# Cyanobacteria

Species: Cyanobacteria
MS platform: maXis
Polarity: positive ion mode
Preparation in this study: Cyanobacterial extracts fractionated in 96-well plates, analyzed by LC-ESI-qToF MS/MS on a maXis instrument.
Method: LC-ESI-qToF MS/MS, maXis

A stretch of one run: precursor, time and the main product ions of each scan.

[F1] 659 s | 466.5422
mass      rel_int
===================
464.528   44.9
464.347   44.9
464.005   58.4
440.891   49.4
425.003   47.2
424.445   44.9
362.927   43.8
352.795   43.8
301.181   46.1
254.052   41.6
243.287   41.6
243.247   40.4
242.280   100.0
226.949   66.3
214.249   40.4
209.005   53.9
162.942   40.4
158.962   77.5
90.981    60.7

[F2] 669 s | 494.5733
mass      rel_int
===================
492.549   96.7
492.393   26.8
491.837   22.9
477.474   23.5
457.899   26.1
456.307   30.1
455.109   22.9
430.910   28.1
427.796   32.7
423.247   28.8
408.783   40.5
389.200   27.5
381.292   49.0
367.919   22.9
362.917   84.3
357.126   23.5
298.307   26.8
271.292   29.4
269.309   32.7
268.294   30.1
243.940   28.1
242.279   29.4
242.247   29.4
226.950   100.0
158.962   59.5
149.096   24.8
113.131   26.8
90.977    26.1

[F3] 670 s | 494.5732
mass      rel_int
===================
492.546   100.0
492.402   14.8
490.343   14.1
477.039   13.7
469.358   17.1
465.468   14.1
455.814   13.3
455.113   16.7
430.920   19.0
381.295   12.2
363.978   14.5
363.796   22.1
362.950   14.8
341.073   17.1
318.316   16.0
294.943   15.6
282.817   13.7
270.314   21.3
268.294   13.3
256.262   11.8
242.281   11.4
242.251   17.1
226.992   16.4
226.949   89.0
224.235   16.0
201.879   19.0
158.960   15.6
98.127    18.6

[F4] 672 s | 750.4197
mass      rel_int
===================
750.416   7.7
748.413   4.7
747.851   8.5
746.841   7.0
725.118   5.2
713.385   8.2
712.383   13.4
711.382   46.6
710.385   45.0
709.379   100.0
693.347   6.0
652.614   5.0
645.014   4.5
638.842   5.2
560.273   5.1
521.398   4.5
503.239   4.8
495.606   5.2
456.859   4.7
441.295   4.5
430.919   8.4
414.786   6.0
362.927   5.3
346.247   6.3
345.241   4.8
310.889   4.6
259.920   6.9
226.950   9.7

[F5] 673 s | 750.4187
mass      rel_int
===================
748.865   6.9
747.854   8.8
747.624   7.8
746.854   12.0
713.378   6.2
712.381   12.9
711.382   38.8
710.386   56.1
710.326   6.5
709.379   100.0
696.352   5.9
693.348   5.4
693.044   5.6
685.404   5.4
515.882   5.3
511.763   5.7
474.943   5.4
455.318   5.3
448.987   7.0
441.294   5.4
430.911   11.6
348.235   5.6
347.242   8.2
346.243   13.8
345.239   51.1
226.949   25.1
175.957   6.9
126.056   6.7

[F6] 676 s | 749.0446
mass      rel_int
===================
746.850   1.6
746.514   1.0
733.870   1.1
712.378   2.2
711.383   8.0
710.387   6.5
709.378   13.7
347.246   3.8
346.242   27.4
345.239   100.0
343.223   5.3
322.248   1.4
321.241   1.8
226.949   3.3

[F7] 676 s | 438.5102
mass      rel_int
===================
429.041   96.0
371.167   96.0
326.295   84.0
302.184   76.0
301.176   94.0
270.313   82.0
242.287   88.0
231.152   100.0
226.246   70.0
216.926   80.0
137.129   72.0
113.129   90.0

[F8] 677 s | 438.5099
mass      rel_int
===================
413.691   75.5
384.402   79.6
369.146   71.4
367.000   85.7
352.799   71.4
330.262   77.5
301.168   53.1
300.996   100.0
242.289   69.4
214.257   77.5
186.217   65.3
149.025   87.7

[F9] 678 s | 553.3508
mass      rel_int
===================
551.628   4.9
551.316   2.3
551.264   3.6
550.624   11.0
516.555   1.9
516.515   1.9
516.288   2.1
515.291   2.6
511.425   1.8
499.290   6.5
498.279   37.0
497.278   100.0
487.021   2.0
464.537   2.0
442.221   4.2
441.215   3.8
439.264   1.9
430.915   1.9
400.954   2.3
387.162   1.9
385.154   2.0
362.333   2.2
256.265   2.2
254.278   3.3
226.950   3.3
208.137   1.8
160.982   2.1
141.158   2.0

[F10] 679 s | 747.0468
mass      rel_int
===================
745.445   5.9
744.840   8.2
743.369   5.8
711.379   20.9
710.388   30.7
709.498   10.3
709.378   100.0
693.353   12.6
658.985   5.8
653.329   12.4
609.800   5.8
493.552   5.5
477.462   6.2
472.902   8.1
396.801   6.2
388.852   8.4
347.250   14.5
346.242   14.7
345.238   78.7
343.220   5.7
322.256   6.5
276.931   5.9
245.113   6.2
232.137   5.5
227.942   5.8
226.948   9.3
216.908   5.5
175.954   5.7

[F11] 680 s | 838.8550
mass      rel_int
===================
791.212   6.4
791.016   8.4
770.852   12.6
704.857   9.5
702.863   40.2
647.392   6.1
636.886   13.6
634.879   16.9
587.458   6.6
571.742   6.1
568.936   7.9
567.887   12.9
566.887   32.8
550.914   6.4
498.894   11.8
431.939   6.8
430.910   34.1
366.901   5.9
363.933   6.1
362.927   21.5
294.934   14.7
287.128   9.0
242.937   8.5
228.954   13.7
228.064   6.1
227.953   12.7
226.949   100.0
158.960   19.8

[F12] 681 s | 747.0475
mass      rel_int
===================
744.899   6.5
712.395   6.1
711.378   25.2
710.383   29.5
709.379   100.0
694.355   9.0
693.358   7.3
653.315   9.8
619.496   6.1
609.874   6.2
566.613   6.5
544.736   7.1
533.548   6.2
478.262   7.3
430.915   6.2
424.789   6.5
422.032   8.0
421.333   7.4
362.925   8.6
346.242   21.0
345.237   71.9
336.832   7.0
296.156   5.9
238.149   6.4
235.130   6.2
226.949   8.4
200.952   15.4
135.051   7.4

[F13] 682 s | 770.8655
mass      rel_int
===================
702.873   8.8
634.878   13.7
601.223   4.6
566.880   19.6
563.868   7.0
557.444   5.1
522.570   4.6
498.899   21.3
456.843   5.2
452.789   4.7
431.920   10.0
430.913   16.4
417.009   5.0
363.953   6.1
363.914   5.6
362.927   16.0
354.903   4.9
348.093   4.6
321.240   7.4
268.956   6.1
236.135   5.7
229.765   4.6
228.953   4.6
227.959   5.6
226.949   100.0
200.952   5.6
158.963   31.0
114.094   5.6

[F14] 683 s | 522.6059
mass      rel_int
===================
520.581   49.5
520.447   16.7
519.574   22.1
490.313   17.4
453.164   21.4
391.396   21.4
362.933   17.7
336.294   16.4
321.871   19.9
270.315   100.0
256.789   17.4
252.876   24.9
226.949   20.8

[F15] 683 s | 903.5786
mass      rel_int
===================
903.567   26.1
886.550   12.2
838.840   10.8
770.852   23.2
703.858   11.3
702.863   40.0
634.874   25.4
626.266   13.3
625.260   25.2
607.252   13.7
606.253   12.8
577.769   11.7
567.942   10.8
567.890   11.9
566.894   12.6
565.246   23.4
547.263   11.3
538.252   19.0
537.255   11.7
515.281   11.3
498.904   16.4
430.913   21.9
362.926   54.4
337.025   11.3
226.950   100.0
218.918   10.8
158.962   39.8
136.103   10.6

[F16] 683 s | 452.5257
mass      rel_int
===================
450.524   56.3
450.355   43.8
450.215   46.9
420.465   39.6
413.276   41.7
413.208   32.3
412.313   37.5
387.182   40.6
385.188   100.0
382.303   32.3
381.283   51.1
366.905   43.8
297.161   45.9
229.226   39.6
226.946   37.5
184.886   53.1

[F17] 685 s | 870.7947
mass      rel_int
===================
868.747   8.2
867.559   13.1
832.015   10.5
830.288   9.9
705.224   11.7
702.876   9.9
686.574   8.0
669.328   8.6
632.671   8.2
596.885   8.2
595.282   8.2
594.271   13.1
593.273   14.0
592.265   9.4
566.886   25.3
533.266   11.3
498.896   18.5
452.525   11.7
430.918   34.7
373.716   8.0
363.938   9.2
362.921   9.2
339.309   8.4
331.251   9.4
294.937   10.3
226.949   100.0
158.966   23.6
146.115   11.1

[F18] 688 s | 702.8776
mass      rel_int
===================
700.569   8.0
699.571   10.9
665.406   8.0
655.626   11.9
568.891   8.9
566.887   19.9
518.393   7.6
499.893   11.1
498.899   52.5
433.799   8.3
432.918   9.9
431.917   12.3
430.913   83.1
420.806   11.1
385.237   8.6
363.936   8.1
362.924   25.9
319.026   7.8
298.916   10.7
294.930   18.5
244.104   7.4
242.924   7.2
227.955   7.4
226.949   100.0
179.174   9.1
158.962   50.7
133.977   7.6
90.974    14.9

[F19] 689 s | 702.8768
mass      rel_int
===================
699.446   6.6
668.630   7.0
668.105   8.6
634.869   11.4
592.079   6.8
566.884   23.4
501.917   9.5
498.896   11.2
445.253   6.8
442.854   7.3
432.900   7.9
431.915   7.5
430.911   100.0
365.666   7.3
364.928   6.6
363.929   7.9
362.925   41.0
294.936   12.6
281.036   8.2
265.959   6.6
228.955   7.9
227.967   9.7
226.949   85.2
184.891   9.5
158.962   30.0
156.984   8.6
129.987   7.3
126.060   7.0

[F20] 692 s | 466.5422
mass      rel_int
===================
464.515   88.7
464.264   77.5
463.774   44.9
463.389   37.1
428.238   41.6
426.736   42.7
424.068   40.4
422.356   52.8
395.312   39.3
327.879   49.4
295.958   50.6
260.878   65.1
243.947   42.7
243.273   43.8
230.923   65.1
227.957   39.3
226.950   100.0
158.965   86.5
128.066   49.4

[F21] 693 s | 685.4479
mass      rel_int
===================
683.437   38.1
682.489   26.9
682.286   26.9
681.756   26.2
646.146   24.4
642.958   25.0
634.856   25.0
602.161   28.1
594.799   26.2
584.543   26.9
548.738   25.0
524.816   26.2
524.620   24.4
498.902   25.6
483.902   27.5
479.203   25.0
385.171   25.6
371.168   30.6
362.933   43.1
357.201   26.9
326.874   26.2
297.280   30.6
242.918   25.6
227.241   26.2
226.949   100.0
191.157   32.5
191.041   26.9
158.957   25.0

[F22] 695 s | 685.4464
mass      rel_int
===================
683.455   36.5
670.773   37.6
649.526   37.6
649.414   37.6
619.529   28.0
615.460   43.0
615.104   48.4
595.819   37.6
566.889   32.3
528.333   45.2
519.418   38.7
498.912   43.0
430.912   32.3
383.013   52.7
362.918   48.4
320.878   55.9
294.930   49.4
262.065   49.4
252.877   48.4
235.127   37.6
227.953   39.8
226.950   100.0
216.916   39.8
214.149   46.2
159.967   40.8
158.963   39.8

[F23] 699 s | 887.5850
mass      rel_int
===================
885.560   10.8
884.720   10.5
870.536   12.9
611.277   30.8
610.276   30.8
609.270   58.5
593.274   13.5
592.262   54.6
591.262   100.0
590.257   15.1
561.225   11.0
560.236   11.8
559.230   32.0
552.271   11.2
550.248   12.0
549.252   33.5
541.228   17.4
532.233   13.5
531.235   62.2
515.237   11.0
503.243   14.2
498.901   11.8
494.589   10.3
487.243   14.2
392.748   12.7
376.325   10.1
226.948   40.2
158.965   16.1

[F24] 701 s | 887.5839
mass      rel_int
===================
887.571   82.9
885.587   8.7
870.573   10.9
797.555   7.9
611.282   10.1
610.274   10.3
609.273   39.8
608.270   22.7
592.263   46.2
591.259   100.0
576.270   11.7
567.920   7.9
566.881   7.9
560.244   11.7
559.235   25.2
550.259   12.0
549.249   44.5
548.238   10.3
532.246   15.4
531.233   9.6
515.232   8.4
503.245   7.6
498.897   7.8
494.565   16.5
475.204   8.2
420.886   8.6
362.928   11.8
226.954   17.3

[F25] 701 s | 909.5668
mass      rel_int
===================
907.506   14.0
906.861   15.7
838.863   18.1
826.606   13.6
770.856   43.3
702.864   23.1
634.879   15.9
632.254   33.8
631.253   62.3
614.244   13.6
613.243   12.8
587.264   22.5
582.223   14.4
581.214   18.8
572.247   12.0
569.242   14.6
566.888   32.4
555.233   28.5
538.233   21.0
537.227   32.8
498.910   14.6
494.571   14.8
430.914   15.7
412.844   15.0
362.926   20.4
227.954   13.2
226.950   100.0
158.964   19.0

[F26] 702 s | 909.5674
mass      rel_int
===================
905.558   16.3
838.834   14.6
770.863   31.2
704.873   16.6
703.870   16.1
702.860   32.9
635.887   31.9
634.877   28.1
632.258   41.0
631.251   81.9
613.240   28.6
599.219   14.8
588.265   15.6
587.260   33.4
581.214   37.2
566.887   27.9
556.232   15.1
555.234   44.2
539.232   14.1
538.231   37.2
537.225   65.3
498.898   18.1
494.563   27.9
430.908   28.4
362.921   33.2
294.937   20.9
226.948   100.0
158.964   16.3

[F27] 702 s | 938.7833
mass      rel_int
===================
878.749   7.9
702.868   10.4
661.236   9.2
634.872   10.2
570.860   10.4
566.893   13.4
528.806   7.7
527.360   9.4
522.601   8.1
508.571   8.3
499.898   8.1
498.901   25.9
484.215   9.0
465.225   8.1
430.908   29.1
415.245   7.7
363.927   7.7
362.924   30.5
320.872   8.8
294.945   7.7
269.950   9.2
231.131   8.8
227.951   8.6
226.950   100.0
226.882   8.1
222.158   9.4
158.963   26.9
146.119   8.1

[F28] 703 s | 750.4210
mass      rel_int
===================
748.859   8.5
747.859   6.4
746.834   19.6
713.378   6.4
712.446   17.4
712.381   21.9
711.378   57.8
710.388   60.3
709.382   100.0
695.328   7.1
653.317   12.7
571.881   9.7
559.210   7.1
542.941   7.1
441.286   8.5
430.917   12.3
378.897   7.3
376.248   6.2
349.194   8.2
345.233   6.9
343.254   6.2
321.264   6.4
320.849   8.2
267.090   6.8
259.126   6.6
252.878   6.4
226.951   12.2
158.962   7.3

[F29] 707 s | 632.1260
mass      rel_int
===================
632.126   13.8
630.518   6.7
630.228   4.8
628.825   5.7
567.922   5.2
566.887   9.1
558.555   5.2
556.863   5.0
498.904   14.4
478.302   5.3
461.326   4.8
431.908   6.4
430.913   50.8
428.040   4.6
385.304   6.1
362.922   42.5
352.788   5.4
294.932   6.8
292.962   4.8
288.171   5.8
282.306   5.0
261.070   6.1
226.949   100.0
223.842   5.4
159.961   5.5
158.963   29.8
157.998   5.9
90.978    5.9

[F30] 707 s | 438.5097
mass      rel_int
===================
435.447   64.8
371.832   66.6
313.174   70.4
301.170   100.0
285.149   87.0
226.950   79.6
214.251   83.3
168.989   100.0

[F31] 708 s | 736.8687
mass      rel_int
===================
734.593   8.1
734.550   7.0
733.865   9.0
733.476   8.1
732.821   9.4
699.457   9.4
642.893   9.4
599.844   10.1
566.885   17.7
503.855   10.3
499.902   9.9
498.901   36.5
494.573   7.6
487.258   8.3
447.323   8.3
431.920   7.8
430.911   45.5
381.329   7.8
381.296   9.0
369.273   8.5
362.920   34.1
352.901   8.5
294.932   6.1
243.937   7.8
228.953   8.5
226.952   100.0
158.961   22.4

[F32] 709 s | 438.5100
mass      rel_int
===================
438.504   100.0
436.341   3.2
371.162   4.5
301.173   6.4
301.147   3.5
242.293   3.4
158.961   3.5

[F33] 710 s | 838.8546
mass      rel_int
===================
790.306   5.0
770.960   4.9
770.844   14.8
703.867   7.1
702.863   46.6
636.889   5.0
635.898   5.2
634.878   13.0
567.893   6.5
566.887   44.5
562.853   5.2
498.901   22.5
441.281   4.9
431.916   6.7
430.913   40.5
362.924   20.2
294.937   8.7
270.984   5.3
262.100   4.8
226.950   100.0
226.875   5.2
187.916   5.5
174.122   6.4
172.108   5.2
158.962   19.6
135.048   5.0
122.122   5.3
115.078   5.1

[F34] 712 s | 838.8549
mass      rel_int
===================
835.681   5.7
770.850   9.5
729.682   4.6
702.860   17.1
637.882   3.7
636.998   3.8
635.887   6.4
634.872   18.8
585.473   4.1
567.897   10.1
566.887   28.8
498.898   6.6
494.555   3.6
451.377   4.0
431.928   7.5
431.899   5.7
430.912   22.8
430.436   4.1
362.925   22.3
294.937   6.3
261.943   4.2
227.954   6.9
226.949   100.0
216.929   5.6
215.106   3.6
200.950   4.3
189.124   3.9
158.963   18.7

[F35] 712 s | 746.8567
mass      rel_int
===================
744.825   11.5
744.520   8.1
711.376   13.6
710.380   13.2
709.376   100.0
678.654   7.3
675.458   8.3
614.469   7.9
608.887   7.3
528.508   8.3
522.240   8.3
514.432   7.0
494.562   10.5
431.925   8.1
430.920   7.7
420.893   8.5
389.374   9.4
385.086   10.5
379.928   9.0
362.935   9.6
336.924   7.7
320.864   7.5
294.935   9.0
294.313   7.5
226.951   26.4
132.989   9.2
127.039   9.0
90.911    7.5

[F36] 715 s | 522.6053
mass      rel_int
===================
520.576   55.2
520.306   19.6
519.565   24.2
518.430   19.6
504.278   21.1
478.392   19.6
467.661   19.1
452.289   22.2
436.478   23.2
430.905   32.5
406.817   18.6
376.118   23.2
362.900   20.6
332.148   20.1
330.829   19.6
320.865   47.9
308.300   20.6
294.923   20.6
270.316   100.0
252.870   20.6
247.997   19.1
226.953   24.7
185.884   25.8
184.886   47.4
180.971   20.6
158.966   24.2
123.085   19.6
122.054   20.6

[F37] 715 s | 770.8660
mass      rel_int
===================
766.553   5.9
702.864   9.7
663.169   6.5
655.574   5.5
634.872   13.3
567.884   5.1
566.884   30.6
540.881   5.1
519.045   6.4
510.798   5.5
498.897   49.0
463.855   5.0
432.925   5.9
430.914   35.5
373.268   9.4
365.167   5.0
364.928   5.0
362.983   7.0
362.923   16.9
345.898   7.6
292.852   5.6
243.949   5.1
236.160   5.8
235.125   5.3
226.949   100.0
159.973   6.0
158.963   29.9
90.977    5.5

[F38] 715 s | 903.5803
mass      rel_int
===================
903.567   53.1
885.552   17.2
838.834   13.8
782.790   12.8
770.846   22.4
702.866   23.9
634.868   41.7
627.706   11.8
626.268   15.6
625.268   18.2
607.244   12.6
587.257   15.0
582.277   13.2
566.889   19.6
565.239   32.5
555.230   14.4
539.259   14.6
538.251   22.0
503.236   11.0
498.896   10.2
494.568   11.0
430.914   31.3
420.263   10.6
362.924   41.7
294.936   34.1
227.953   12.4
226.949   100.0
158.961   13.0

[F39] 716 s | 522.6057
mass      rel_int
===================
520.573   100.0
503.854   24.8
489.280   28.7
483.359   24.8
479.385   25.5
471.124   30.6
430.915   29.3
429.403   38.2
405.839   26.8
401.983   30.0
388.845   30.0
381.197   25.5
349.227   26.8
346.213   26.8
321.867   37.6
320.859   27.4
308.786   25.5
271.317   70.1
270.984   30.0
270.313   64.3
268.314   30.0
252.870   30.0
241.280   31.8
240.119   26.8
235.142   32.5
226.949   55.4
158.962   25.5
144.981   40.1

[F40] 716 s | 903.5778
mass      rel_int
===================
838.836   13.1
770.848   15.6
702.858   18.0
702.797   8.1
634.871   18.9
631.245   8.6
627.267   8.3
626.272   15.8
625.263   18.0
613.241   7.5
607.250   15.0
606.249   9.3
587.262   11.7
566.891   17.7
565.238   9.9
547.226   10.5
538.260   14.0
537.239   9.3
521.257   7.1
503.240   15.5
498.894   9.8
430.909   30.4
362.923   31.7
344.748   7.7
294.939   9.3
226.949   100.0
185.796   7.5
158.963   18.7

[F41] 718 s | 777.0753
mass      rel_int
===================
775.456   3.4
773.606   4.3
767.489   3.0
714.520   5.5
709.814   3.1
704.891   3.1
695.139   2.9
693.130   3.8
522.591   3.4
494.563   5.5
479.374   3.2
465.797   4.6
446.882   3.0
430.913   5.2
375.273   3.6
374.274   40.8
373.271   100.0
371.255   15.2
350.270   3.8
348.176   4.0
301.181   2.8
284.897   3.6
242.919   3.1
226.949   9.1
200.953   3.9
178.996   3.4
158.961   3.4
90.974    3.4

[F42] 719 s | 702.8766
mass      rel_int
===================
700.480   6.6
699.722   5.4
637.461   7.3
636.873   7.0
566.887   12.7
502.892   5.4
500.898   8.2
498.903   17.5
495.563   6.6
494.553   5.4
432.911   9.2
431.913   11.4
430.915   100.0
364.921   7.0
363.928   6.1
362.924   34.4
346.196   7.0
326.803   6.3
302.822   5.7
298.910   5.8
295.937   5.8
227.953   9.8
226.950   94.4
159.969   6.4
158.962   32.4
158.933   6.1
146.124   7.0
100.858   6.0

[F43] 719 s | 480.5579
mass      rel_int
===================
478.538   68.9
478.486   80.3
477.346   75.4
441.294   54.1
440.308   72.1
413.151   62.3
283.176   59.0
268.207   59.0
254.885   63.9
242.282   100.0
227.038   63.9
226.947   52.4
216.914   57.4
162.943   57.4

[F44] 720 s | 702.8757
mass      rel_int
===================
634.879   14.5
615.807   7.9
567.887   9.2
566.890   19.7
563.855   5.8
534.409   6.1
514.870   5.8
498.899   31.4
498.469   6.3
492.748   6.3
433.912   5.5
432.940   7.9
431.929   5.8
430.911   100.0
423.076   5.5
382.784   5.8
365.968   8.2
362.923   39.6
345.165   5.5
321.174   5.8
298.906   5.8
294.942   6.0
227.952   7.0
226.950   92.5
200.947   5.8
159.974   5.8
158.963   38.6
90.976    7.2

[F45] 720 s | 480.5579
mass      rel_int
===================
478.524   57.4
478.394   63.9
442.315   60.7
414.320   63.9
393.458   67.2
392.160   100.0
381.298   60.7
347.033   57.4
301.157   72.1
270.320   86.9
269.296   60.7
257.296   62.3
256.263   80.3
211.056   90.2
158.958   72.1

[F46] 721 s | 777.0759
mass      rel_int
===================
775.458   9.4
774.892   11.9
774.350   7.6
773.357   7.0
772.866   8.7
720.688   7.7
702.846   7.0
655.587   7.4
642.530   9.1
521.862   7.9
520.512   7.0
489.876   7.2
437.210   8.9
434.658   11.9
430.915   7.2
375.301   8.1
375.270   17.5
374.273   54.9
373.270   100.0
371.249   7.9
362.923   9.6
338.418   7.4
305.136   7.7
294.940   8.9
232.817   7.9
226.950   24.0
204.065   8.3
158.964   16.0

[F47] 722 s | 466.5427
mass      rel_int
===================
464.518   20.7
464.477   20.7
464.327   21.8
430.926   33.0
407.320   19.6
399.240   22.3
393.224   20.1
362.931   27.4
260.957   21.2
242.284   29.6
226.950   100.0
158.966   14.5
154.884   21.8

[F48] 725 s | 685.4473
mass      rel_int
===================
683.542   21.7
683.492   20.3
683.427   23.2
682.531   28.3
634.873   37.7
634.407   34.1
569.369   31.9
552.320   32.6
522.596   31.9
495.189   42.7
481.842   26.8
447.901   23.2
447.174   37.0
444.300   33.3
431.911   34.1
430.909   46.4
412.874   31.1
408.325   26.1
397.042   34.1
362.921   68.1
284.859   26.8
279.969   26.8
228.951   37.7
226.949   100.0
219.091   27.5
200.958   30.4
200.104   25.4
158.959   68.8

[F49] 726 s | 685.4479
mass      rel_int
===================
683.607   21.2
683.546   26.4
683.449   20.7
682.653   20.7
681.586   22.8
655.297   29.0
622.398   24.3
621.396   20.7
619.546   20.7
570.862   21.8
566.885   20.2
552.415   19.2
542.732   19.2
530.528   18.6
498.907   31.6
479.182   24.9
427.239   24.9
414.944   19.2
399.231   26.4
379.920   23.8
369.242   24.9
362.932   26.4
317.929   22.8
303.223   18.6
298.920   30.6
268.954   21.2
248.168   22.3
226.949   100.0

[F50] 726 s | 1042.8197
mass      rel_int
===================
1009.794  8.9
975.823   11.3
926.637   8.3
907.825   9.3
906.823   40.3
842.877   9.1
838.821   11.7
838.739   9.7
770.848   31.2
704.858   9.5
702.904   8.3
685.410   10.5
626.243   9.9
601.191   8.5
566.873   18.4
430.911   47.0
422.941   8.1
406.887   8.7
387.213   9.7
362.928   24.1
362.238   9.3
351.090   8.9
294.934   11.9
269.019   11.7
263.126   9.1
227.956   13.8
226.949   100.0
158.963   24.9

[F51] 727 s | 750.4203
mass      rel_int
===================
748.842   1.1
747.848   2.0
747.580   1.3
746.859   1.4
715.508   1.0
714.376   1.1
713.390   5.2
712.381   22.4
711.379   50.5
710.382   46.0
709.379   100.0
695.346   1.7
694.342   2.3
693.348   5.3
556.764   1.0
494.563   2.2
430.915   1.1
226.951   2.8
158.960   2.0
